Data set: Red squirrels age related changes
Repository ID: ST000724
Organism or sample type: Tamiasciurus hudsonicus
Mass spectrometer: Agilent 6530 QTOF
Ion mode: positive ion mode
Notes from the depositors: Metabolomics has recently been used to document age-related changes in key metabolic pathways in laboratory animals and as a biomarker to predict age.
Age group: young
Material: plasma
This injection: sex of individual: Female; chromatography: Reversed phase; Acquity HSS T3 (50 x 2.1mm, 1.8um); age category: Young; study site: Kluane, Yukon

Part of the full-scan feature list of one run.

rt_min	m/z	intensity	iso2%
27.25	425.752	2.9e3	-
27.26	928.754	3.3e3	-
27.26	147.954	3.1e3	-
27.27	101.965	6.5e3	-
27.27	899.738	5.1e3	-
27.28	135.927	3.2e3	-
27.29	909.548	3.1e3	-
27.29	763.622	1.2e4	20
27.29	933.733	5.7e3	-
27.30	145.954	1.7e4	-
27.30	667.604	5.5e3	-
27.30	891.745	3.8e3	-
27.30	631.528	3.6e3	-
27.30	814.567	3.1e3	-
27.31	849.681	4.4e3	-
27.31	656.595	3.2e3	-
27.32	873.702	6.2e3	-
27.32	874.726	4.5e3	-
27.34	934.731	3.6e3	-
27.34	813.555	9.5e3	-
27.34	187.984	2.6e3	-
27.35	866.721	9.9e3	-
27.35	158.012	2.9e3	-
27.36	877.728	1.3e4	-
27.36	880.744	7.4e3	-
27.36	155.003	3.6e3	-
27.36	900.755	3.6e3	-
27.36	892.743	3.0e3	-
27.37	814.558	3.1e3	-
27.37	928.767	2.9e3	-
27.37	426.253	2.6e3	-
27.39	695.576	1.5e4	-
27.39	369.352	1.4e4	-
27.39	214.987	3.1e3	-
27.39	188.979	2.7e3	-
27.39	929.761	1.4e4	35
27.39	879.741	1.2e4	-
27.39	867.737	8.9e3	-
27.39	811.550	3.4e3	-
27.39	928.782	3.0e3	-
27.40	834.530	9.0e3	-
27.40	174.958	8.8e3	-
27.40	425.750	4.7e3	-
27.40	924.792	2.7e3	-
27.41	696.580	8.2e3	-
27.41	934.739	3.2e3	-
27.42	909.725	9.1e3	-
27.42	878.731	7.9e3	-
27.42	856.511	2.9e3	26
27.43	865.725	1.2e4	-
27.43	870.744	2.8e3	-
27.44	868.737	5.6e3	-
27.44	673.584	4.9e3	-
27.44	813.685	5.2e3	-
27.44	908.772	5.0e3	-
27.44	185.113	2.7e3	-
27.45	842.666	1.1e4	23
27.45	142.990	5.4e3	-
27.45	864.657	3.6e3	-
27.45	290.928	3.0e3	-
27.46	140.995	1.3e4	-
27.46	864.646	3.4e3	-
27.46	305.019	3.3e3	-
27.47	812.683	7.3e3	-
27.48	676.623	1.5e4	19
27.48	900.776	4.1e3	-
27.48	911.733	3.2e3	-
27.49	413.751	3.3e3	-
27.49	874.746	3.1e3	-
27.49	185.988	3.1e3	-
27.49	654.639	8.1e3	17
27.49	159.982	6.4e3	-
27.50	186.982	1.6e4	-
27.50	810.539	6.4e3	-
27.50	892.718	3.4e3	64
27.50	917.743	2.6e3	-
27.51	788.553	1.4e4	-
27.52	657.511	4.7e3	22
27.53	791.614	2.8e3	-
27.54	683.542	2.9e3	-
27.54	631.530	1.6e4	13
27.54	182.971	6.6e3	-
27.54	789.557	6.6e3	-
27.55	692.622	2.9e3	-
27.56	664.590	4.7e3	-
27.58	811.605	3.8e3	-
27.58	608.998	3.4e3	-
27.58	629.553	3.0e3	-
27.59	604.602	1.4e4	12
27.59	928.799	2.7e3	-
27.60	695.693	4.3e3	28
27.60	667.664	3.9e3	-
27.60	413.753	2.9e3	-
27.64	97.968	2.8e3	-
27.65	141.959	1.5e4	-
27.66	868.714	6.7e3	-
27.67	891.739	3.2e3	-
27.69	868.733	6.2e3	-
27.69	779.617	4.1e3	-
27.70	881.755	1.2e4	38
27.70	897.730	3.4e3	-
27.71	687.569	6.8e3	25
27.74	895.737	9.4e3	-
27.74	916.714	8.0e3	-
27.74	138.972	4.1e3	-
27.74	789.566	3.9e3	-
27.74	393.299	3.4e3	-
27.75	74.097	3.9e3	-
27.75	185.111	2.8e3	-
27.76	915.709	1.3e4	-
27.76	167.068	3.4e3	-
27.77	787.621	3.0e3	-
27.79	290.927	2.8e3	-
27.79	176.953	5.4e3	-
27.79	305.015	2.8e3	-
27.80	630.619	1.3e4	14
27.80	693.684	3.0e3	-
27.81	672.583	1.4e4	-
27.81	169.984	6.7e3	-
27.81	182.972	6.4e3	-
27.81	721.716	3.2e3	-
27.83	143.031	4.2e3	-
27.84	803.697	5.0e3	-
27.84	947.722	2.7e3	-
27.86	907.768	1.3e4	-
27.86	673.592	4.3e3	-
27.86	949.733	3.1e3	-
27.89	683.528	1.0e4	16
27.89	167.011	7.4e3	-
27.89	917.737	4.6e3	-
27.89	912.794	4.2e3	-
27.89	657.543	1.1e4	14
27.89	926.817	1.0e4	56
27.89	110.008	3.9e3	-
27.90	158.999	3.2e3	-
27.90	914.810	2.6e3	-
27.96	911.626	8.3e3	-
27.97	896.705	6.3e3	-
27.97	428.330	3.3e3	-
27.97	937.610	3.0e3	-
27.98	427.327	1.7e4	-
27.98	956.619	2.7e3	67
27.98	890.652	2.6e3	-
27.99	910.627	1.1e4	-
27.99	912.621	3.8e3	-
27.99	834.662	3.1e3	-
28.04	818.929	3.7e3	-
28.04	206.009	2.9e3	-
28.05	915.971	9.7e3	-
28.06	619.682	1.6e4	11
28.06	877.974	4.3e3	-
28.08	895.986	1.3e4	-
28.08	865.956	3.4e3	-
28.08	950.005	2.6e3	-
28.09	159.007	3.2e3	-
28.09	98.957	3.1e3	-
28.09	141.000	1.2e4	-
28.09	867.979	5.0e3	-
28.10	878.978	2.9e3	-
28.11	897.990	4.2e3	-
28.13	101.961	5.7e3	-
28.13	879.986	5.1e3	-
28.13	875.957	3.4e3	-
28.13	910.016	2.9e3	-
28.14	922.269	9.1e3	-
28.14	672.751	7.4e3	-
28.14	841.946	6.4e3	-
28.14	145.960	1.6e4	-
28.14	657.710	2.9e3	-
28.14	925.046	2.9e3	-
28.14	290.973	2.7e3	-
28.14	128.982	2.6e3	-
28.15	918.012	5.5e3	-
28.15	142.995	4.9e3	-
28.15	880.985	3.4e3	-
28.16	927.080	1.3e4	-
28.16	182.987	5.7e3	-
28.16	176.966	4.8e3	-
28.16	932.029	4.3e3	-
28.16	138.976	3.8e3	-
28.16	670.767	3.3e3	-
28.17	923.014	8.9e3	-
28.17	913.057	5.2e3	-
28.17	916.991	4.2e3	-
28.18	141.964	1.5e4	-
28.18	155.012	3.6e3	-
28.19	74.088	4.0e3	-
28.19	671.747	1.5e4	-
28.19	167.023	7.5e3	-
28.19	305.061	2.9e3	-
28.19	673.756	2.7e3	-
28.20	99.965	1.4e4	-
28.20	173.974	6.9e3	-
28.20	669.728	3.4e3	-
28.20	923.267	2.7e3	-
28.21	919.026	3.5e3	-
28.23	695.749	8.2e3	-
28.23	646.773	4.9e3	-
28.23	924.015	3.9e3	-
28.23	891.975	3.3e3	-
